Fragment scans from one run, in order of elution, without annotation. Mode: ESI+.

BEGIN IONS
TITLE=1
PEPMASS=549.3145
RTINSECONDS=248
70.0605 26
84.0763 24
86.0923 100
120.0768 55
129.0997 62
136.0727 38
159.0886 61
201.1236 43
215.1389 26
369.1799 27
END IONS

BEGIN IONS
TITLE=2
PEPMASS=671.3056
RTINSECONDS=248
86.0916 76
120.0774 100
129.0989 56
136.0735 31
159.0876 30
212.1040 31
217.0808 28
230.1171 29
313.1559 28
559.3533 47
END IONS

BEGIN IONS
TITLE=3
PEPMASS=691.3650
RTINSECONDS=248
70.0601 20
86.0924 40
110.0673 19
129.0998 19
136.0726 43
187.1071 64
201.1232 62
229.1178 100
230.0771 34
342.2018 51
END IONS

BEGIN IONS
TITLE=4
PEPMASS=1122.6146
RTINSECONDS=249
214.1186 15
328.1627 26
396.2263 19
496.2536 38
514.2878 100
515.2913 27
592.3092 17
609.3379 68
610.3389 23
1122.6155 23
END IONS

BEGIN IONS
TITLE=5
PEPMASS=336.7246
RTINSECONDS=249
86.0915 41
155.0789 14
169.1075 24
197.1023 24
214.1297 24
282.1915 24
299.2195 100
300.2209 18
326.2318 14
327.2145 37
END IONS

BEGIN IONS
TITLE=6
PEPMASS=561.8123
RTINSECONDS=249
70.0597 42
86.0919 42
120.0772 48
129.0995 32
169.0943 40
186.1229 58
212.1030 35
214.1192 30
217.1182 100
283.1393 27
END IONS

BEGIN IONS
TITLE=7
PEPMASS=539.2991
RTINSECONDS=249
70.0612 18
84.0758 14
86.0919 47
110.0673 34
116.0679 15
120.0769 100
129.0991 43
136.0724 13
169.1317 12
197.1271 19
END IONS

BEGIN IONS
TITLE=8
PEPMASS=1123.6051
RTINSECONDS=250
298.1761 12
304.1508 13
329.1457 11
496.2571 14
497.2383 29
514.2887 100
515.2914 27
609.3389 22
610.3221 41
907.4913 11
END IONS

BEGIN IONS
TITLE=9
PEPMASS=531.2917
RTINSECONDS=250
70.0598 22
84.0768 23
86.0912 58
120.0772 87
129.0997 31
136.0740 27
159.0898 31
201.1219 21
215.1374 100
314.1413 20
END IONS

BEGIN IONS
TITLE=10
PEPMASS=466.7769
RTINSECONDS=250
84.0763 17
86.0918 61
120.0768 44
136.0726 28
141.1004 30
169.0953 44
201.1223 100
229.1181 19
249.1586 18
428.2861 28
END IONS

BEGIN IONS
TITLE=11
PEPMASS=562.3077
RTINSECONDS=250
70.0603 37
86.0918 45
120.0770 38
183.1469 29
187.1069 64
211.1427 32
212.1037 28
217.1173 100
298.1767 30
329.1451 38
END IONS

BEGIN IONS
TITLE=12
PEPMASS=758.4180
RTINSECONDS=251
70.0595 12
84.0762 4
86.0919 12
173.0901 7
187.1064 100
188.1107 9
199.1073 5
201.0864 9
288.1558 16
357.1408 6
END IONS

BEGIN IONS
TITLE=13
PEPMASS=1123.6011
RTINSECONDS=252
282.1806 13
298.1774 13
329.1446 13
497.2358 37
514.2878 100
515.2929 24
610.3205 60
611.3226 14
627.3730 13
907.4848 16
END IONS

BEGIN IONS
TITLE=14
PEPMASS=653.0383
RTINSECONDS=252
86.0923 80
120.0774 25
129.0981 28
136.0741 24
143.1150 16
171.1112 15
173.1268 100
201.1220 33
217.1341 20
258.1443 27
END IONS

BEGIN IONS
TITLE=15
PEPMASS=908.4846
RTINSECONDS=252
147.0741 12
212.1024 43
260.1584 14
297.1540 27
325.1519 38
325.1869 45
438.2331 19
454.2314 15
471.2563 100
472.2604 20
END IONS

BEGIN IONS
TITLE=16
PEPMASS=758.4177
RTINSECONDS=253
70.0595 14
72.0755 5
86.0923 17
102.0517 5
173.0907 6
187.1067 100
188.1098 9
201.0861 9
288.1565 11
357.1437 6
END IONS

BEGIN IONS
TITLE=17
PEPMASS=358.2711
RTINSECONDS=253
84.0391 6
86.0922 100
87.0953 8
120.0770 4
132.0999 7
197.1285 9
199.1806 26
200.1879 3
227.1759 5
245.1864 12
END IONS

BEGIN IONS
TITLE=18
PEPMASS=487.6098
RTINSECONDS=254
70.0598 15
86.0918 100
120.0768 17
129.0997 27
132.0982 22
136.0731 24
197.1293 15
215.1386 50
243.1342 53
245.1864 16
END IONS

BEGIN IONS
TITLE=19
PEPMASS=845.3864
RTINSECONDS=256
120.0766 40
136.0724 41
166.0836 40
217.0825 59
245.0767 93
267.1346 67
328.1132 100
346.1255 79
491.1786 45
816.3884 37
END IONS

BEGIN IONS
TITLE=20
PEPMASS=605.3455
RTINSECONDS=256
84.0763 39
86.0918 91
120.0762 34
129.0990 100
159.0894 39
186.1222 25
187.1431 27
226.1186 35
386.1803 22
515.2215 26
END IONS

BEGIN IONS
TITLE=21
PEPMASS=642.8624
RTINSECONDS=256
70.0599 23
84.0399 28
86.0916 100
110.0663 21
120.0782 29
129.0990 88
201.1219 94
212.1017 20
229.1172 50
242.1855 24
END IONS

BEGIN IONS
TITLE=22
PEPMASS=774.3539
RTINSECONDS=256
86.0917 20
201.1207 36
215.1388 18
227.1021 100
326.1732 88
327.1712 19
388.1039 31
425.2347 17
542.3180 31
543.3187 20
END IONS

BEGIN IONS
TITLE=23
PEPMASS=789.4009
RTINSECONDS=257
86.0916 25
173.1264 20
200.1389 88
201.1245 32
211.1063 25
228.1340 100
229.1167 33
343.1624 79
344.1503 24
398.1703 21
END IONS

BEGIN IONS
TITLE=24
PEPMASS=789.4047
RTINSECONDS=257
86.0917 40
129.0995 31
200.1389 75
201.1231 64
228.1345 100
229.1179 43
287.1363 63
342.2043 65
343.1629 84
398.1685 53
END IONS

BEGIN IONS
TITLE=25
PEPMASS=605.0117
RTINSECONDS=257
84.0747 35
86.0918 78
120.0772 30
129.0990 95
159.0896 100
186.1214 40
187.1434 33
226.1203 37
335.1378 31
386.1804 23
END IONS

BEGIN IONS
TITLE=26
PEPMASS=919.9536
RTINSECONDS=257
86.0915 28
186.0847 25
213.0883 29
287.1355 62
370.1736 29
398.1693 100
497.2367 36
628.3326 56
789.9858 27
917.4854 32
END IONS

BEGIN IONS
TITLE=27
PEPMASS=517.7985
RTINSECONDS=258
84.0397 24
84.0757 23
86.0919 31
102.0512 28
120.0776 100
129.0986 45
173.1267 69
201.0869 35
201.1233 33
228.1718 11
END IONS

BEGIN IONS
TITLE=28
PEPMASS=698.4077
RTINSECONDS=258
70.0604 19
86.0915 47
120.0773 32
129.0988 23
200.1390 23
215.1369 31
229.1555 67
243.1345 66
244.0932 23
357.1774 100
END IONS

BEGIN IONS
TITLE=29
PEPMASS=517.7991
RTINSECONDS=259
84.0394 24
84.0758 24
86.0920 41
90.0505 19
102.0507 31
120.0774 100
129.0995 46
173.1274 84
201.0865 46
201.1232 42
END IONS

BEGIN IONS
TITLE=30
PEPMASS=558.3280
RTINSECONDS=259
70.0602 22
86.0919 71
120.0766 62
129.0993 42
199.1789 30
201.1236 27
215.1382 48
227.1735 26
229.1546 100
283.1405 29
END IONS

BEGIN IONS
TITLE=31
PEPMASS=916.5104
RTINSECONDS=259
159.0910 99
258.1080 85
287.1339 76
326.1707 100
386.2029 70
481.2779 77
542.3166 76
544.2247 70
785.4186 68
916.5136 88
END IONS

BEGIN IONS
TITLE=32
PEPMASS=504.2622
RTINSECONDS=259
86.0912 36
120.0779 16
129.1004 21
136.0725 37
141.1004 14
144.0773 12
159.0899 100
160.0914 14
201.1228 28
301.1567 27
END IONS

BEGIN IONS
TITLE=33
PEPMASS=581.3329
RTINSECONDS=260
70.0598 19
84.0758 45
86.0917 64
129.0995 100
186.1227 45
212.1019 33
226.1185 41
233.1499 24
386.1796 40
515.2225 27
END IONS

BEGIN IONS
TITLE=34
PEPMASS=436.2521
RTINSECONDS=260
84.0760 31
86.0924 37
102.0514 34
129.0992 100
186.1216 34
226.1213 38
271.1499 27
314.1932 39
369.1527 25
386.1800 71
END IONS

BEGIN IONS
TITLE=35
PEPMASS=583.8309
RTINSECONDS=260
84.0758 35
86.0916 69
129.0992 100
186.1223 41
200.1010 19
212.1029 40
226.1189 45
325.1862 18
386.1780 39
515.2211 31
END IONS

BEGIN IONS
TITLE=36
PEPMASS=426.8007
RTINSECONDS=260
86.0914 100
127.0840 30
129.0983 44
132.0997 36
155.0795 30
197.1280 39
199.1802 66
226.1537 53
283.1761 28
382.2455 33
END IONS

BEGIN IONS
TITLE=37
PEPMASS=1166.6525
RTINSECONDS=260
325.1872 15
453.2459 18
524.2820 12
526.2994 20
641.3635 100
642.3643 30
754.4517 17
850.4796 18
978.5346 13
1166.6550 48
END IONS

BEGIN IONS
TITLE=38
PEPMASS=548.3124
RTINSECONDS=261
86.0923 100
110.0671 81
120.0780 52
129.0993 40
132.0985 74
159.0895 47
189.1229 43
212.1012 70
253.0930 47
342.1764 36
END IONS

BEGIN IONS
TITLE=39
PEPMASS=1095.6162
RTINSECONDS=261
212.1016 19
325.1882 29
342.1806 18
453.2470 31
524.2856 18
641.3629 100
642.3657 23
762.4087 17
779.4407 21
1095.6112 54
END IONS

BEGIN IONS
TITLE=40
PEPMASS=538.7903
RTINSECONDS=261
70.0602 44
84.0391 17
84.0757 14
86.0920 45
102.0532 17
116.0667 25
120.0782 71
129.1003 17
136.0718 20
215.1368 100
END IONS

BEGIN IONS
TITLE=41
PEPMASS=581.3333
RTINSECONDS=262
70.0594 22
84.0753 30
86.0923 57
120.0764 36
129.0989 100
132.0997 24
186.1207 26
226.1187 32
233.1483 23
386.1785 28
END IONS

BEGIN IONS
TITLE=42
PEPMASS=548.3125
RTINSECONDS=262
70.0603 15
86.0925 16
110.0667 14
120.0771 25
132.1004 9
189.1220 8
191.1169 50
219.1118 31
229.1539 100
230.1570 14
END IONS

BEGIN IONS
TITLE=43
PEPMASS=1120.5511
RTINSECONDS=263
251.1023 10
380.1465 32
398.1684 31
497.2366 27
628.3306 100
629.3340 33
741.4134 14
890.3875 14
989.4569 12
1120.5510 24
END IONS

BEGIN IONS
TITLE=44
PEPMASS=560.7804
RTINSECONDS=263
86.0914 17
136.0727 15
213.0864 16
223.1070 100
224.1098 13
251.1026 38
270.1083 19
287.1350 25
380.1477 31
398.1678 30
END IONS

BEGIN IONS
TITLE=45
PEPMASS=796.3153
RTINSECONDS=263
102.0513 28
159.0882 68
187.0700 90
259.0924 41
288.1294 17
298.1167 16
316.1152 100
335.1412 64
352.1662 32
445.1589 48
END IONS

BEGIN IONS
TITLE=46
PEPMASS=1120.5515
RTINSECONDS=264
251.1022 17
380.1465 41
398.1681 37
497.2362 32
628.3307 100
629.3322 26
741.4139 13
890.3884 13
989.4597 12
1120.5482 20
END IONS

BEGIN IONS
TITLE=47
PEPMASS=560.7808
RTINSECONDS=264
86.0918 23
132.0992 19
136.0728 24
213.0866 26
223.1071 100
251.1029 45
270.1081 15
287.1341 27
380.1476 27
398.1693 23
END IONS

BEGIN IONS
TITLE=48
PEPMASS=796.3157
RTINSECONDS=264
102.0517 25
159.0889 73
187.0705 67
229.1533 25
259.0949 35
288.1284 38
316.1142 100
335.1407 50
352.1690 33
445.1578 45
END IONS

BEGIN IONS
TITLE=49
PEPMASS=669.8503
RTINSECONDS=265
70.0609 7
84.0753 10
86.0919 19
120.0770 100
121.0814 9
129.0984 13
166.0848 14
199.1070 15
227.1018 38
313.1524 12
END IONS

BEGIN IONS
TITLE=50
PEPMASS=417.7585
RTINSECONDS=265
86.0915 100
120.0775 49
129.0991 53
143.1159 36
166.0823 29
171.1108 14
173.1260 58
201.1204 15
228.1713 17
245.1874 14
END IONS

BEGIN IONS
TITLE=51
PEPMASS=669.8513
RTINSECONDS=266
70.0597 12
84.0758 17
86.0912 23
120.0776 100
121.0810 9
129.0975 19
166.0849 15
199.1066 13
227.1019 25
313.1551 12
END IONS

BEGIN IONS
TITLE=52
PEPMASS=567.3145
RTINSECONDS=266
86.0920 50
129.0992 45
136.0725 98
155.0791 43
165.0535 46
182.0802 95
189.0861 100
193.0946 39
217.0814 43
239.1022 54
END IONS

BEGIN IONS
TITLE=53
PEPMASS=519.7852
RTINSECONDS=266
86.0924 100
110.0676 25
120.0765 48
129.0980 24
132.0977 22
136.0734 24
207.1209 37
215.1379 48
235.1179 85
398.1842 25
END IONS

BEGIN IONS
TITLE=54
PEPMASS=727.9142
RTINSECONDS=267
70.0589 12
86.0922 100
129.0999 39
189.1215 26
201.1218 26
229.1180 38
229.1553 17
242.1886 12
316.1508 24
342.2032 35
END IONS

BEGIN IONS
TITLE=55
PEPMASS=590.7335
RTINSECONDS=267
86.0924 55
120.0766 94
136.0731 100
159.0918 25
165.0523 39
182.0799 61
201.1230 34
239.1027 49
246.1238 39
274.1195 34
END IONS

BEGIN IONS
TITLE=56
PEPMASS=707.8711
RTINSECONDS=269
70.0598 31
86.0918 100
120.0777 88
136.0734 23
157.0954 27
167.0807 24
185.0906 56
231.1695 30
359.1212 23
415.2563 45
END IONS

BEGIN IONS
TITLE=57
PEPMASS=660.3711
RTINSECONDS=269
86.0920 75
101.0669 87
120.0776 45
129.0991 33
185.0906 39
201.1222 100
215.1386 99
229.1171 70
299.1724 90
415.2561 41
END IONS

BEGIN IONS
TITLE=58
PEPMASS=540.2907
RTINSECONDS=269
70.0602 13
86.0919 38
120.0780 14
166.0841 8
173.1266 100
174.1292 12
201.1229 19
255.1089 9
263.1381 15
368.1933 9
END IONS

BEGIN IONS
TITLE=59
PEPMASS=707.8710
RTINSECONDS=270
70.0598 43
86.0919 100
120.0770 65
157.0963 24
167.0803 36
185.0909 44
231.1700 28
244.0926 20
308.1711 20
415.2554 36
END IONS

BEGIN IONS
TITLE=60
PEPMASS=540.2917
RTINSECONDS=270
70.0599 15
86.0915 33
120.0768 18
173.1273 100
174.1308 13
201.1223 34
229.1537 33
243.1096 10
255.1081 11
263.1378 11
END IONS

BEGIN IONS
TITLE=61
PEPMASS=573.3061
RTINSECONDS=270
70.0586 26
84.0762 31
86.0918 34
120.0782 32
129.0992 62
141.1002 32
143.1152 13
169.0959 39
201.1230 100
294.1789 13
END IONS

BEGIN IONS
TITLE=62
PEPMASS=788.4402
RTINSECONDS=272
86.0917 12
173.0900 46
215.1382 16
243.1334 29
302.1348 100
303.1387 15
387.2236 15
415.2215 45
416.2226 11
528.3058 14
END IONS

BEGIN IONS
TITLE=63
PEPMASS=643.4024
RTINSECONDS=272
86.0921 40
129.0999 9
173.1268 42
201.1224 63
215.1378 22
229.1543 100
230.1573 12
314.2072 18
330.2024 13
415.2562 15
END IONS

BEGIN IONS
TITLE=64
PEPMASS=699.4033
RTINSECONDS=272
86.0916 100
120.0775 15
129.0994 32
201.1222 35
229.1189 43
242.1844 21
245.1862 16
300.1563 19
342.2041 60
371.1906 18
END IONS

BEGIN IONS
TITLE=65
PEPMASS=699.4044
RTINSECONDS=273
86.0914 100
120.0783 17
129.0986 38
143.1153 17
159.0903 15
201.1225 36
229.1181 63
300.1556 25
342.2025 56
371.1963 21
END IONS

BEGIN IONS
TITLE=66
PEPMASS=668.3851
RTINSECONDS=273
86.0912 56
104.0489 51
110.0688 53
187.1426 100
215.1352 33
251.1042 30
253.0934 25
255.1451 65
465.2833 39
571.2278 35
END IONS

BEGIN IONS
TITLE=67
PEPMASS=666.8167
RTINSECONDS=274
86.0913 54
104.0495 40
110.0681 77
120.0783 29
187.1432 100
253.0941 30
255.1467 58
465.2887 30
571.2314 44
656.3171 38
END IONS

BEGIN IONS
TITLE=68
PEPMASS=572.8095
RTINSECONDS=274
86.0913 69
120.0777 45
130.0620 52
159.0889 100
169.0734 34
215.1381 35
256.1100 31
273.1338 97
286.1499 36
316.1505 33
END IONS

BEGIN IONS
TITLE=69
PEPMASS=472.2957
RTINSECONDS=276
86.0920 100
110.0676 58
120.0770 13
129.1004 22
132.0965 14
136.0728 30
197.1006 20
225.0970 57
235.1201 17
372.1649 19
END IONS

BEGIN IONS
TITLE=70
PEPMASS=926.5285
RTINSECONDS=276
86.0918 9
382.2108 13
610.3193 8
627.3456 35
628.3492 16
677.9739 8
789.9921 10
922.0076 100
923.0128 62
924.0099 14
END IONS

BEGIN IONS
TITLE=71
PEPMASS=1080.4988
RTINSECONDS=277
212.1030 39
297.1566 26
325.1538 53
325.1869 58
438.2369 59
453.2478 48
524.2814 30
641.3605 100
642.3645 33
762.4139 31
END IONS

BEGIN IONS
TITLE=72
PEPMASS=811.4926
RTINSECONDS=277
86.0917 39
199.1806 52
227.1757 54
229.1533 100
244.0925 38
356.2176 44
357.1779 82
470.2625 83
555.3494 29
583.3462 55
END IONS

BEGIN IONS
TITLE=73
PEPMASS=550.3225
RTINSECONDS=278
70.0599 23
86.0918 19
187.1423 53
215.1375 18
229.1542 100
230.1579 18
243.1083 22
312.1318 17
329.1823 11
330.1432 12
END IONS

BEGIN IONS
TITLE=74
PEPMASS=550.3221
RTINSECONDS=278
70.0602 35
86.0919 39
132.0744 15
187.1438 55
215.1393 20
229.1534 100
230.1586 15
243.1080 26
312.1312 20
330.1405 16
END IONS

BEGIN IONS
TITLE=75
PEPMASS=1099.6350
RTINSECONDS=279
243.1089 41
457.2410 40
544.2731 73
639.3466 84
657.3587 75
752.4318 42
770.4446 54
853.4788 70
854.4760 49
871.4865 100
END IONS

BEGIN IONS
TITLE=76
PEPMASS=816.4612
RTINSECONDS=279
86.0922 31
159.0890 28
272.1754 100
287.1712 22
297.1555 40
300.1704 39
315.1661 41
428.2501 29
483.2364 25
501.2468 32
END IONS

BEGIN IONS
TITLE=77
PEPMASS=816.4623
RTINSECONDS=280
159.0890 32
272.1765 100
287.1713 28
297.1579 43
300.1699 37
315.1664 41
428.2473 24
483.2393 24
501.2471 29
614.3294 27
END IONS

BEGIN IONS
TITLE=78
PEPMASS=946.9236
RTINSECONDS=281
86.0918 49
120.0775 100
136.0722 49
159.0900 33
166.0843 51
205.0959 21
223.1067 47
291.1448 26
319.1409 27
337.1517 19
END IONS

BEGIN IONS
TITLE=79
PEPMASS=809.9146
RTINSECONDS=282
70.0605 31
86.0920 90
120.0776 100
177.1001 98
185.0901 51
205.0944 53
231.1699 33
298.1805 23
308.1678 19
415.2574 47
END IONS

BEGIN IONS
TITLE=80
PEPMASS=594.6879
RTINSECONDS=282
70.0597 17
84.0776 18
86.0920 66
120.0772 26
129.0997 100
186.1218 32
228.1351 31
269.1244 15
299.2072 20
341.2237 14
END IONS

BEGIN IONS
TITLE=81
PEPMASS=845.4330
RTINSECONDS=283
70.0598 12
86.0922 30
120.0774 100
157.0968 15
167.0783 13
185.0918 25
231.1714 19
276.1349 34
298.1755 13
415.2582 41
END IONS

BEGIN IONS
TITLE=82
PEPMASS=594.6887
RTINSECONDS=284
84.0763 30
86.0921 100
120.0779 39
129.0991 90
159.0890 15
186.1220 29
228.1310 28
299.2093 13
352.1580 16
404.2514 17
END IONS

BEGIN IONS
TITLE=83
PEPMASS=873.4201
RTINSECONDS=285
86.0922 26
231.0607 24
273.0720 33
388.0995 100
473.1891 47
501.1834 94
502.1862 24
572.2207 82
573.2238 22
643.2582 19
END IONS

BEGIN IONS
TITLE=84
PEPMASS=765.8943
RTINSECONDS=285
167.0806 58
185.0929 62
233.0969 84
243.0786 47
358.1067 100
376.1190 78
447.1579 46
492.3032 50
601.4025 57
654.3198 72
END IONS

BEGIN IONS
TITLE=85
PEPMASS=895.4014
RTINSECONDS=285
84.0393 7
201.1243 9
388.0985 12
508.3120 20
572.2192 8
573.2237 10
623.3340 8
738.3657 10
796.3269 11
895.4044 100
END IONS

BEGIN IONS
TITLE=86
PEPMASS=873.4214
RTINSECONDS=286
86.0921 22
231.0593 21
273.0735 21
388.0978 100
473.1889 40
501.1832 97
502.1878 33
572.2200 86
573.2254 20
643.2593 23
END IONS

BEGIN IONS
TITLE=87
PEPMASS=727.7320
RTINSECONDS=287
86.0920 38
120.0785 35
136.0733 31
187.1431 100
215.1390 24
230.0770 22
233.1642 11
349.1495 18
377.1477 16
484.3218 10
END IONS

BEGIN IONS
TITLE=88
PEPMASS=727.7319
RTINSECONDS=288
84.0395 13
86.0920 38
120.0774 43
129.0986 18
136.0736 21
187.1440 100
215.1376 14
230.0780 16
349.1509 13
377.1480 15
END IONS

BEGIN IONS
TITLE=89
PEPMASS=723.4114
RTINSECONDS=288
86.0920 83
101.0670 33
120.0778 50
129.1006 28
184.1064 24
187.1420 100
212.1010 59
215.1372 25
230.0779 25
325.1880 28
END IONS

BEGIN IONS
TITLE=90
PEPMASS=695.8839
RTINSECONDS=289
86.0923 31
129.0993 92
183.0751 39
240.0966 98
242.1856 25
258.1089 100
260.0880 39
357.1757 52
359.1569 41
428.2179 28
END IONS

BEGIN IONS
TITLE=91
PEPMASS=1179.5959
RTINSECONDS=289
356.1468 21
655.3319 26
749.3209 17
802.3980 20
880.4139 64
881.4155 21
949.4368 30
967.4393 29
1048.4996 26
1179.5941 100
END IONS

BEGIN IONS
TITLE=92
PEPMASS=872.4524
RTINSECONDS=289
120.0760 10
141.0990 11
186.1223 100
214.1173 42
284.1256 10
343.1610 35
358.1120 12
376.1167 12
601.4022 13
716.4284 12
END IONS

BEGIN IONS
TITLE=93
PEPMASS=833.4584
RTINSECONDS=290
86.0918 68
129.0997 32
159.0898 55
169.0974 32
201.0865 38
215.1386 100
256.1295 38
369.2175 36
486.2556 38
614.3576 30
END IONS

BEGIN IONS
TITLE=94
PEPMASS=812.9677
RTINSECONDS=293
86.0917 100
129.0995 40
132.0990 22
189.1225 22
201.1224 20
228.1335 22
229.1186 35
242.1885 19
342.2024 60
359.2291 20
END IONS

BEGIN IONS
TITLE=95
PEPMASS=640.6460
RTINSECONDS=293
86.0921 100
129.0992 70
201.1225 44
204.1334 48
229.1169 54
242.1876 22
317.2204 31
341.2175 23
342.2037 35
544.3447 36
END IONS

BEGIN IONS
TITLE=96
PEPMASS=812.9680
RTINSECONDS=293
86.0913 100
129.1005 40
132.0993 26
143.1161 19
189.1228 25
229.1179 28
246.1444 30
342.2051 70
359.2302 19
684.3275 19
END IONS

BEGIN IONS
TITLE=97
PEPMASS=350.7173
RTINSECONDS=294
72.0755 12
84.0405 15
86.0919 63
101.0662 9
131.1160 10
156.1007 11
201.1232 100
202.1263 10
229.1176 34
242.1503 10
END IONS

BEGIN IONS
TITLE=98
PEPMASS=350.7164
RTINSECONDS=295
72.0757 16
84.0389 8
86.0916 64
101.0641 7
118.0824 7
131.1152 12
197.1269 8
201.1228 100
202.1255 8
229.1181 30
END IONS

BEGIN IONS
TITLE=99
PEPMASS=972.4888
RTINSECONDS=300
86.0913 20
273.0716 15
388.0999 61
473.1868 32
501.1828 97
502.1892 22
547.2859 15
572.2202 100
573.2206 23
643.2572 46
END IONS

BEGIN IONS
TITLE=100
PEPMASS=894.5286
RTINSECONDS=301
229.1550 100
230.1609 18
268.1645 17
286.1378 33
439.2921 23
496.3079 16
553.3004 15
638.3925 28
666.3835 30
894.5321 20
END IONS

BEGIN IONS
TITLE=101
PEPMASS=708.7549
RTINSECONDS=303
86.0917 100
129.0990 77
186.1224 40
201.1233 20
228.1333 33
229.1188 31
242.1864 14
313.2226 15
342.2033 30
625.4035 14
END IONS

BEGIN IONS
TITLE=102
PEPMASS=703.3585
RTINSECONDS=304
86.0920 100
129.0990 82
186.1228 41
201.1230 21
228.1333 32
229.1187 38
341.2185 17
342.2038 25
404.2494 17
625.4067 19
END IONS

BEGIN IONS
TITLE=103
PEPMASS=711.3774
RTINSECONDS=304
86.0917 100
129.0993 99
186.1227 49
201.1223 24
228.1339 39
229.1181 39
341.2206 19
342.2047 40
404.2526 22
625.4046 20
END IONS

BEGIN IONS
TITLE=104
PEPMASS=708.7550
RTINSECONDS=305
86.0920 100
129.0993 82
186.1221 36
201.1222 18
228.1345 36
229.1189 27
242.1866 12
313.2243 13
341.2201 15
342.2042 28
END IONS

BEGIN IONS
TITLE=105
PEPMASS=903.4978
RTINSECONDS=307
86.0914 22
120.0783 21
185.1648 29
201.1217 15
213.1595 81
243.1353 18
247.1453 14
342.2032 100
343.2065 17
441.2751 28
END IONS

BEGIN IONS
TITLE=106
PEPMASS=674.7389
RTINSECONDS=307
86.0918 100
129.0991 94
186.1218 41
201.1235 33
228.1333 29
229.1175 48
303.2024 45
313.2235 18
342.2028 41
643.4182 19
END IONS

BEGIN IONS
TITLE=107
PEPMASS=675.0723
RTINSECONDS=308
86.0920 94
129.0994 100
186.1221 41
201.1230 27
228.1340 25
229.1192 38
303.2022 25
313.2237 19
342.2009 18
643.4135 22
END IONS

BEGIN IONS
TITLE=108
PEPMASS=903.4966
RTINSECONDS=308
120.0773 14
185.1628 35
213.1590 57
229.1167 15
243.1334 16
342.2036 100
343.2055 10
441.2737 26
489.2712 12
609.3293 14
END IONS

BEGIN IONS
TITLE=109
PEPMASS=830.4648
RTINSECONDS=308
86.0910 39
159.0911 20
169.1311 16
197.1279 17
225.1209 16
243.1330 41
279.1344 100
280.1417 15
356.2186 38
453.2724 25
END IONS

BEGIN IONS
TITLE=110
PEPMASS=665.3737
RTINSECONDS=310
86.0916 54
120.0777 14
136.0738 27
147.1110 10
159.0910 8
169.0952 17
173.1272 100
201.1210 18
260.1970 13
428.2855 28
END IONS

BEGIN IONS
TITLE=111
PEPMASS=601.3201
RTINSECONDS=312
86.0923 100
118.0820 38
173.0905 34
183.1126 38
200.1395 78
201.0850 30
201.1220 32
228.1330 59
229.1180 75
343.1625 36
END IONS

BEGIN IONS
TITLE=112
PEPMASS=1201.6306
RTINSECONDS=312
343.1592 29
571.2744 29
640.2944 40
658.3103 49
753.3795 68
754.3747 35
771.3840 100
884.4698 58
955.5110 45
1201.6310 42
END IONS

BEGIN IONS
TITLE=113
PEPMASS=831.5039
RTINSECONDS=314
86.0922 33
104.0487 22
187.1416 55
215.1384 100
260.1066 59
328.2231 100
373.1917 76
373.2445 21
587.3193 37
700.4096 19
END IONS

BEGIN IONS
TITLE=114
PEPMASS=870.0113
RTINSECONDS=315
86.0919 100
129.0978 44
143.1139 21
228.1339 51
229.1134 26
242.1888 24
245.1855 38
313.2236 26
342.2039 54
455.2865 24
END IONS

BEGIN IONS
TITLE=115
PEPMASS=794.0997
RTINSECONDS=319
86.0922 86
129.0991 59
136.0723 100
169.0945 56
173.1264 90
201.1218 34
282.1832 41
407.7367 37
408.2367 32
533.2946 46
END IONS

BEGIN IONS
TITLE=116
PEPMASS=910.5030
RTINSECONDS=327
169.1315 73
229.1553 100
230.1575 18
316.1305 23
373.1536 64
374.1541 13
425.2745 14
458.2396 42
486.2350 51
487.2360 16
END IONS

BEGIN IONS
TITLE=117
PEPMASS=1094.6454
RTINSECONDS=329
229.1546 100
230.1579 15
439.2913 24
486.2571 14
496.3141 36
571.3445 14
599.3438 15
656.3605 16
866.4988 26
1094.6442 29
END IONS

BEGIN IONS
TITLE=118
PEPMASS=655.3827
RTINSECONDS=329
86.0918 26
167.0796 23
200.1394 18
212.1019 52
246.0902 100
280.1668 19
298.1759 16
325.1875 29
359.1761 82
442.2675 29
END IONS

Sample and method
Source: Homo sapiens
Instrument: maXis
Clinical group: cystic fibrosis
Method: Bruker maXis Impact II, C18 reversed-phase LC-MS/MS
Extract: ethyl acetate and methanol
Material: sputum
Project: Longitudinal CF Sputum Samples
